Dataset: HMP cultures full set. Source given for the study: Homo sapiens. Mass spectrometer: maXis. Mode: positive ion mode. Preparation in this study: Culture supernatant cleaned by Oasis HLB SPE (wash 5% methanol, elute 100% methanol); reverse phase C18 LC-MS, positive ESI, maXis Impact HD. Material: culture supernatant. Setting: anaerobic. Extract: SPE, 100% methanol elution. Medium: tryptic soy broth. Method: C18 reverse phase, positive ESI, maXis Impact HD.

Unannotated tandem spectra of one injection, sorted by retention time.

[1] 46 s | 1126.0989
dominant (>30%): [188.072, 205.097, 922.011]
intermediate (10-30%): [146.060, 189.074, 206.101]
minor (<10%): [118.066, 144.082, 159.091, 170.061, 321.928, 677.973, 789.992, 923.014]

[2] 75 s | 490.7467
dominant (>30%): [360.688, 361.190]
intermediate (10-30%): [116.071, 244.131]
minor (<10%): [84.082, 110.071, 120.081, 129.102, 217.134, 245.129, 261.127, 341.183, 361.690, 488.250]

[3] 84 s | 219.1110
dominant (>30%): [219.112]
intermediate (10-30%): [110.073, 123.120, 131.052, 133.075, 136.077, 139.045, 142.020, 143.121, 195.114]
minor (<10%): [84.067, 86.100, 152.014, 184.057]

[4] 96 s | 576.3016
dominant (>30%): [217.120, 314.171, 419.720, 576.300]
intermediate (10-30%): [110.071, 155.093, 213.124, 235.119, 245.129, 266.126, 315.174, 363.179, 420.223, 468.247]

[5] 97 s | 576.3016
dominant (>30%): [217.120, 314.172, 419.720, 576.300]
intermediate (10-30%): [110.071, 155.094, 213.125, 235.120, 245.129, 266.125, 315.175, 363.178, 420.221, 468.246]

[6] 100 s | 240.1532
dominant (>30%): [86.097, 110.071, 166.061, 235.121]
intermediate (10-30%): [116.072, 178.135, 223.155, 229.154, 234.124]
minor (<10%): [83.060, 87.100, 131.003, 183.153, 240.151]

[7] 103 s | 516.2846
dominant (>30%): [86.096, 288.192]
intermediate (10-30%): [171.113, 175.107, 289.195]
minor (<10%): [129.102, 143.117, 172.119, 197.129, 243.171, 244.132, 270.185, 285.119, 329.181]

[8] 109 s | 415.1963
dominant (>30%): [136.076]
intermediate (10-30%): [227.114, 239.104, 244.137, 407.205]
minor (<10%): [91.053, 115.085, 119.050, 137.083, 157.096, 213.163, 215.134, 273.145, 338.850]

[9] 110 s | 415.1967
dominant (>30%): [136.076]
intermediate (10-30%): [227.114, 407.203]
minor (<10%): [110.072, 115.086, 119.049, 129.103, 137.080, 209.100, 239.100, 244.139, 338.846, 363.679, 379.210]

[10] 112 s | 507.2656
dominant (>30%): [110.072, 507.266]
intermediate (10-30%): [129.104, 244.166]
minor (<10%): [84.082, 86.100, 120.080, 136.075, 186.131, 217.131, 226.157, 249.137, 266.164, 395.204]

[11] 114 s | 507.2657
dominant (>30%): [110.071, 244.166, 507.267]
intermediate (10-30%): [129.102]
minor (<10%): [84.082, 226.157, 240.134, 248.148, 263.143, 266.161, 377.190, 385.679, 420.216, 498.262]

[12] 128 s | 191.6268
dominant (>30%): [86.096, 110.071]
intermediate (10-30%): [138.066]
minor (<10%): [83.059, 87.103, 93.046, 94.052, 111.076, 132.100, 156.075, 164.081, 166.059, 178.135, 179.140]

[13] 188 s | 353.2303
dominant (>30%): [353.229]
intermediate (10-30%): [351.211]
minor (<10%): [116.071, 123.090, 137.137, 156.069, 196.988, 235.133, 270.079, 296.106, 306.156, 323.198, 329.098, 347.103]

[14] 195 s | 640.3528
dominant (>30%): [211.144, 287.149, 315.146, 326.207, 360.193, 361.197, 412.196]
intermediate (10-30%): [154.125, 183.150, 192.077, 220.071, 229.156, 263.142, 525.282]

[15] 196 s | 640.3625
dominant (>30%): [360.194, 361.196]
intermediate (10-30%): [154.123, 182.118, 183.151, 192.076, 220.065, 263.140, 281.186, 287.150, 315.145, 326.209, 412.194]
minor (<10%): [211.143]

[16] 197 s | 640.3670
dominant (>30%): [263.141, 360.192]
intermediate (10-30%): [154.122, 182.117, 183.151, 211.142, 287.151, 361.196]
minor (<10%): [220.070, 229.154, 256.229, 281.184, 326.208, 640.370]

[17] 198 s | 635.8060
dominant (>30%): [180.104, 635.803]
intermediate (10-30%): [144.080, 152.106, 168.085, 182.122, 192.085, 229.154, 245.110, 251.178, 279.169, 307.176, 360.189, 632.371]

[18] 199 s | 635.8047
dominant (>30%): [229.153, 635.807]
intermediate (10-30%): [120.079, 126.092, 136.079, 140.068, 180.102, 182.112, 245.116, 261.126, 329.652, 386.694, 586.271, 632.371]

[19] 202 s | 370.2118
dominant (>30%): [178.060, 206.055, 229.154, 273.133, 301.132]
intermediate (10-30%): [86.098, 160.051, 183.153, 188.044, 211.146, 274.136]
minor (<10%): [179.060, 230.157, 302.132]

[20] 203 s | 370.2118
dominant (>30%): [206.056, 229.154, 273.135, 301.129]
intermediate (10-30%): [86.097, 178.062, 183.150, 188.043, 230.158, 242.138, 302.131]
minor (<10%): [179.065, 211.140, 274.137]

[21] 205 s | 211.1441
dominant (>30%): [211.146]
intermediate (10-30%): [86.095, 98.062, 107.088, 114.091]
minor (<10%): [111.116, 125.984, 135.116, 141.093, 142.079, 154.070, 171.078, 185.070, 192.101]

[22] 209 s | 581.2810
dominant (>30%): [581.279]
intermediate (10-30%): [531.747]
minor (<10%): [180.107, 192.951, 210.086, 275.139, 280.128, 300.098, 352.124, 360.172, 398.151, 472.297, 501.270, 532.250]

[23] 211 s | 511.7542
dominant (>30%): [500.247, 500.749]
intermediate (10-30%): [219.020, 279.043, 481.082, 491.239, 501.256]
minor (<10%): [170.992, 189.009, 237.029, 261.030, 280.058, 425.096, 463.299]

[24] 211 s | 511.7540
dominant (>30%): [500.244, 500.750]
intermediate (10-30%): [279.040, 481.088, 491.243, 491.746, 501.246]
minor (<10%): [95.083, 201.009, 245.115, 261.025, 262.034, 463.291, 502.256]

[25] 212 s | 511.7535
dominant (>30%): [500.247, 500.745]
intermediate (10-30%): [85.027, 98.975, 120.081, 185.009, 207.019, 219.013, 261.030, 280.055, 333.160, 347.065, 481.090, 501.252]

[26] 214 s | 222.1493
dominant (>30%): [149.024, 176.144, 222.147]
intermediate (10-30%): [121.090, 172.095, 177.052, 177.147]
minor (<10%): [118.074, 131.067, 133.092, 156.975, 160.119, 170.966, 178.075]

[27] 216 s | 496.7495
dominant (>30%): [485.241, 485.742]
intermediate (10-30%): [249.029, 476.232]
minor (<10%): [123.121, 128.987, 129.055, 136.121, 143.002, 170.996, 189.006, 229.159, 413.220, 476.982]

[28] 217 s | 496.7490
dominant (>30%): [485.239, 485.740]
intermediate (10-30%): [231.089, 249.033, 305.022, 412.208, 476.238, 476.736, 486.741]
minor (<10%): [85.031, 136.078, 265.057, 412.708, 486.239]

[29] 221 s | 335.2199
dominant (>30%): [335.220]
minor (<10%): [116.069, 166.085, 177.126, 179.061, 202.997, 234.087, 242.157, 268.095, 277.104, 284.135, 285.040, 312.115, 333.195]

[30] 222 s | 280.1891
dominant (>30%): [280.186]
minor (<10%): [82.070, 85.074, 86.095, 123.083, 147.088, 161.056, 164.036, 175.030, 196.971, 211.014, 220.094, 221.158, 260.109]

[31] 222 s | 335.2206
dominant (>30%): [182.082, 335.220]
intermediate (10-30%): [110.073, 119.046, 120.080, 123.040, 136.075, 148.089, 180.045, 248.942, 302.170, 333.157]
minor (<10%): [137.077, 204.081]

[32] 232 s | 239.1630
dominant (>30%): [239.162]
intermediate (10-30%): [181.112]
minor (<10%): [95.086, 128.948, 153.095, 159.011, 183.025, 189.045, 194.125, 197.135, 206.060, 209.114, 221.194, 233.108]

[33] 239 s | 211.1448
dominant (>30%): [211.147]
intermediate (10-30%): [90.015, 112.028, 129.943, 136.085, 153.049, 165.129, 167.156, 169.072, 186.966, 195.127]
minor (<10%): [98.059, 125.985, 135.099]

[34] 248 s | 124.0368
dominant (>30%): [124.039]
intermediate (10-30%): [83.057, 117.971]
minor (<10%): [90.946]

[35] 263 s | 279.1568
dominant (>30%): [279.158]
intermediate (10-30%): [86.097, 121.025, 149.013, 245.231, 259.132]
minor (<10%): [93.072, 96.016, 189.051, 189.089, 204.094, 219.060, 221.150, 275.037]

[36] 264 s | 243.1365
dominant (>30%): [243.136]
intermediate (10-30%): [120.088, 195.978, 226.167]
minor (<10%): [101.073, 109.993, 110.030, 180.012, 191.062, 211.087, 227.060, 231.009]

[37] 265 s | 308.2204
dominant (>30%): [308.219]
intermediate (10-30%): [258.867, 306.240]
minor (<10%): [83.051, 136.084, 158.106, 203.084, 217.125, 218.080, 229.861, 249.113, 266.985, 268.303, 275.179]

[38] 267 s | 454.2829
dominant (>30%): [255.233]
intermediate (10-30%): [256.236, 454.283]
minor (<10%): [244.086, 374.328]

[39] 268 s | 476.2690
dominant (>30%): [255.231, 476.266]
intermediate (10-30%): [102.092]
minor (<10%): [86.103, 222.059, 256.231, 285.160, 290.981, 352.289, 364.180, 366.858, 374.351, 381.077, 473.430]

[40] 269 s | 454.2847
dominant (>30%): [255.232, 454.284]
intermediate (10-30%): [246.103, 255.188]
minor (<10%): [83.079, 150.914, 162.004, 173.060, 215.140, 229.043, 244.081, 245.123, 340.146, 392.124]

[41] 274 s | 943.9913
dominant (>30%): [943.996]
intermediate (10-30%): [182.009, 227.025, 233.791, 344.201, 345.376, 463.788, 469.678, 523.195, 612.302, 798.348, 845.418, 856.199, 910.025]

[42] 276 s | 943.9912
dominant (>30%): [943.990]
intermediate (10-30%): [167.124, 334.207, 545.702, 579.506, 721.771]
minor (<10%): [112.994, 125.059, 420.942, 474.520, 570.929, 690.162, 693.252, 897.118]

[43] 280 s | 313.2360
dominant (>30%): [313.234]
intermediate (10-30%): [109.063, 121.088, 131.001, 135.115, 221.121, 227.804, 242.068, 245.137, 251.174, 253.104, 253.138, 256.090, 268.099]

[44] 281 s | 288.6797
dominant (>30%): [110.070, 116.070]
intermediate (10-30%): [85.069, 111.074, 138.065, 158.993, 178.134, 226.969, 230.965, 240.974, 243.094, 251.155, 253.144, 253.207]

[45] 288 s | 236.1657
dominant (>30%): [124.041]
intermediate (10-30%): [126.061, 176.974, 177.010, 194.984, 197.099, 200.099]
minor (<10%): [125.045, 126.052, 139.073, 163.106, 177.033, 194.096, 195.024]

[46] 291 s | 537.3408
dominant (>30%): [537.342]
minor (<10%): [116.071, 189.004, 225.086, 234.896, 266.948, 303.141, 306.120, 368.945, 434.755, 449.221, 449.862, 459.152, 465.282]

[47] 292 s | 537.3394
dominant (>30%): [537.341]
intermediate (10-30%): [498.500]
minor (<10%): [83.019, 176.970, 188.069, 191.035, 213.122, 250.942, 365.214, 370.383, 428.088, 442.492, 473.817, 498.741]

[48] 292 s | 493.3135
dominant (>30%): [493.314]
minor (<10%): [136.075, 145.020, 155.045, 175.030, 222.121, 229.153, 274.089, 280.991, 348.851, 381.201, 428.162, 433.005, 491.173]

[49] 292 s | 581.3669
dominant (>30%): [581.367]
minor (<10%): [121.083, 139.077, 215.092, 237.103, 251.112, 268.108, 295.096, 337.147, 347.163, 437.999, 509.590, 532.014, 541.005]

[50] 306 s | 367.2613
dominant (>30%): [167.082, 227.138, 237.125, 255.135, 275.154, 367.257]
intermediate (10-30%): [140.058, 182.137, 183.157, 195.074, 256.137, 339.264, 360.198, 365.133]

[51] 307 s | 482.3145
dominant (>30%): [283.264, 482.317]
intermediate (10-30%): [284.269]
minor (<10%): [244.088, 285.260, 365.396, 402.358, 403.360]

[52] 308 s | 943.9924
dominant (>30%): [943.992]
intermediate (10-30%): [733.726]
minor (<10%): [293.009, 294.859, 340.313, 358.124, 430.051, 450.503, 482.324, 522.809, 581.840, 606.571, 791.998, 836.955]

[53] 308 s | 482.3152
dominant (>30%): [283.264, 482.315]
intermediate (10-30%): [284.267]
minor (<10%): [244.084, 285.271, 402.359]

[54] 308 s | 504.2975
dominant (>30%): [283.264, 504.297]
intermediate (10-30%): [102.091, 284.268, 380.314]
minor (<10%): [102.848, 136.074, 236.121, 243.045, 281.317, 313.020, 313.216, 476.243, 501.285]

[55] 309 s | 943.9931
dominant (>30%): [283.262, 943.998]
intermediate (10-30%): [102.093, 284.267, 317.039, 340.325, 347.755, 402.357, 437.148, 504.303, 506.324, 562.270, 722.532, 813.440]

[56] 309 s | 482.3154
dominant (>30%): [283.264, 482.315]
intermediate (10-30%): [284.268]
minor (<10%): [244.087, 402.359]

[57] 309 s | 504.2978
dominant (>30%): [283.264, 504.297]
intermediate (10-30%): [284.271]
minor (<10%): [84.080, 102.090, 212.076, 222.041, 233.155, 285.266, 295.117, 331.212, 380.320, 402.342, 501.287]

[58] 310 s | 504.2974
dominant (>30%): [102.091, 283.264, 504.296]
intermediate (10-30%): [284.266, 346.063, 443.303]
minor (<10%): [110.070, 120.081, 133.065, 217.158, 230.123, 264.011, 279.126, 285.270]

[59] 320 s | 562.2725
dominant (>30%): [283.265, 482.315]
intermediate (10-30%): [284.268, 562.276]
minor (<10%): [81.072, 164.128, 171.149, 227.103, 324.040, 483.314, 484.310, 560.141]

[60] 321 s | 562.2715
dominant (>30%): [283.264]
intermediate (10-30%): [284.265, 482.314, 562.271]
minor (<10%): [118.085, 244.089, 340.694, 344.184, 483.298, 559.134]

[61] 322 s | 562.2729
dominant (>30%): [283.264]
intermediate (10-30%): [284.269, 482.313, 562.276]
minor (<10%): [217.139, 222.002, 244.087, 430.115, 483.340, 484.333, 493.531, 547.667, 559.130, 559.325]

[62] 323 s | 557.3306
dominant (>30%): [557.327]
intermediate (10-30%): [283.265]
minor (<10%): [86.098, 147.080, 157.098, 253.069, 296.974, 299.060, 331.040, 360.194, 371.111, 375.137, 415.175, 470.128]

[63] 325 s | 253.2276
dominant (>30%): [253.228]
intermediate (10-30%): [95.084, 139.074, 149.987, 244.161]
minor (<10%): [136.011, 147.113, 149.130, 151.061, 158.074, 161.012, 195.106, 214.056, 217.085]

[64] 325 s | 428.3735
dominant (>30%): [311.295, 428.378]
intermediate (10-30%): [312.303]
minor (<10%): [86.095, 87.099, 158.982, 247.016, 253.140, 255.123, 312.011, 313.308, 317.203, 345.665, 348.901]

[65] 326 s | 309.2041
dominant (>30%): [309.205]
intermediate (10-30%): [118.109, 135.929, 137.057, 181.103, 184.892, 202.024, 202.893, 221.158, 263.014, 289.111, 303.182, 307.128]
minor (<10%): [205.014]

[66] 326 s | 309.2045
dominant (>30%): [309.201]
intermediate (10-30%): [221.153]
minor (<10%): [93.949, 104.050, 109.103, 163.074, 167.002, 189.024, 193.191, 213.273, 238.872, 263.210, 291.959, 307.129]

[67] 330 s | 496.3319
dominant (>30%): [297.279, 496.330]
intermediate (10-30%): [298.283]
minor (<10%): [81.032, 83.088, 136.077, 154.932, 197.127, 244.089, 271.037, 299.265, 382.220, 416.375]

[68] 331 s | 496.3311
dominant (>30%): [297.277, 496.326]
intermediate (10-30%): [244.095, 284.276, 298.265, 416.360]
minor (<10%): [202.939, 283.253, 301.186, 305.915, 318.018, 331.904, 397.843, 411.285]

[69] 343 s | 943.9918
dominant (>30%): [943.991]
minor (<10%): [141.084, 145.041, 274.120, 281.932, 318.788, 340.161, 388.450, 469.163, 756.301, 758.305, 803.551, 810.999, 848.773]

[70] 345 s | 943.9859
dominant (>30%): [943.992]
minor (<10%): [267.066, 295.161, 333.210, 426.654, 614.978, 653.243, 684.806, 707.636, 740.250, 866.965, 886.410, 907.181, 940.438]

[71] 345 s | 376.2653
dominant (>30%): [86.061, 119.087, 145.101]
intermediate (10-30%): [117.072, 146.106, 159.121]
minor (<10%): [91.054, 120.083, 130.938, 160.124, 167.074, 176.936, 231.174, 260.085]

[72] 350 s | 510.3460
dominant (>30%): [311.296, 510.345]
intermediate (10-30%): [312.297]
minor (<10%): [97.101, 164.127, 200.057, 244.085, 430.388, 498.502]

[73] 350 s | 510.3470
dominant (>30%): [311.295, 510.346]
intermediate (10-30%): [312.299]
minor (<10%): [244.085, 313.303, 430.393]

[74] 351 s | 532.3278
dominant (>30%): [311.294, 532.329]
intermediate (10-30%): [312.298]
minor (<10%): [102.090, 109.101, 146.979, 155.085, 222.045, 229.160, 313.243, 313.298, 408.344, 529.314, 529.821]

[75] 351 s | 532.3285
dominant (>30%): [311.295, 532.328]
intermediate (10-30%): [102.092, 312.298]
minor (<10%): [359.247, 408.345, 409.344, 529.815]

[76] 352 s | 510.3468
dominant (>30%): [311.295, 510.346]
intermediate (10-30%): [312.298]
minor (<10%): [244.085, 313.301, 430.390, 431.394]

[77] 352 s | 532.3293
dominant (>30%): [311.295, 532.328]
intermediate (10-30%): [312.299]
minor (<10%): [83.086, 102.093, 146.120, 313.299, 408.346, 529.329, 529.833, 530.820]

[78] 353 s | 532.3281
dominant (>30%): [311.296, 532.326]
intermediate (10-30%): [312.298]
minor (<10%): [102.094, 116.073, 144.051, 153.124, 205.048, 311.254, 396.269, 408.350, 423.669, 424.226, 520.241]

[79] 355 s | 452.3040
dominant (>30%): [168.034, 186.045]
intermediate (10-30%): [116.073, 188.041, 311.292, 372.351, 452.298]
minor (<10%): [106.083, 109.107, 170.033, 292.880, 312.305, 335.914, 388.944]

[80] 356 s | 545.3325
dominant (>30%): [215.093, 313.237]
intermediate (10-30%): [81.035, 99.046, 115.967, 127.040, 173.034, 246.925, 314.237, 447.009, 507.498, 509.013, 527.000]
minor (<10%): [155.081]

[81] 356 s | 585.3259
dominant (>30%): [585.327]
intermediate (10-30%): [539.329]
minor (<10%): [155.070, 166.975, 169.038, 265.018, 270.915, 313.231, 366.144, 378.967, 421.053, 517.332, 540.341, 548.198]

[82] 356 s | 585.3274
dominant (>30%): [585.324]
intermediate (10-30%): [539.325]
minor (<10%): [80.951, 81.037, 141.063, 201.011, 215.097, 233.101, 285.244, 395.841, 464.774, 468.229, 484.940, 582.306]

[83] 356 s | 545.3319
dominant (>30%): [215.093, 313.234]
intermediate (10-30%): [109.031, 165.948, 173.080, 314.239, 321.929, 395.484, 415.920, 498.488, 498.978, 507.503, 508.004, 542.262]

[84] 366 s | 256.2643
dominant (>30%): [256.266]
intermediate (10-30%): [117.950]
minor (<10%): [97.102, 99.982, 102.048, 118.964, 175.029, 182.079, 195.167, 198.857, 201.084, 209.182, 251.904, 254.160]

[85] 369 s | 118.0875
dominant (>30%): [118.086]
intermediate (10-30%): [100.074]
minor (<10%): [74.939, 92.948, 94.008, 94.943, 107.935]

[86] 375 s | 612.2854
dominant (>30%): [311.295, 312.295, 532.330]
intermediate (10-30%): [102.092, 533.338]
minor (<10%): [132.056, 159.049, 258.069, 313.300, 337.115, 387.180, 462.361, 534.319, 535.325]

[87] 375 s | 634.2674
dominant (>30%): [311.294, 634.268]
intermediate (10-30%): [84.079, 123.079, 204.034, 312.302, 483.977, 505.943, 510.274, 511.273]
minor (<10%): [116.073, 174.044, 177.019, 256.908]

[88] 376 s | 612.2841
dominant (>30%): [311.298, 532.326, 533.333]
intermediate (10-30%): [102.091, 312.314, 534.329]
minor (<10%): [149.126, 239.099, 300.075, 532.264, 535.341, 536.260, 572.279, 592.277]

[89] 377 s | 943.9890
dominant (>30%): [943.989]
minor (<10%): [125.032, 311.298, 336.974, 345.228, 357.774, 479.089, 611.171, 676.297, 829.808, 834.792, 873.660, 897.573, 941.474]

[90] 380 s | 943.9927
dominant (>30%): [943.996]
intermediate (10-30%): [257.078, 680.678]
minor (<10%): [186.094, 263.201, 283.107, 306.852, 372.145, 436.825, 471.712, 484.956, 713.649, 856.925, 935.146]

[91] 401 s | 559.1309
dominant (>30%): [559.126]
intermediate (10-30%): [87.980, 123.086, 173.907, 199.165, 221.131, 227.039, 263.142, 328.022, 356.325, 407.012, 472.159, 479.107, 556.481]
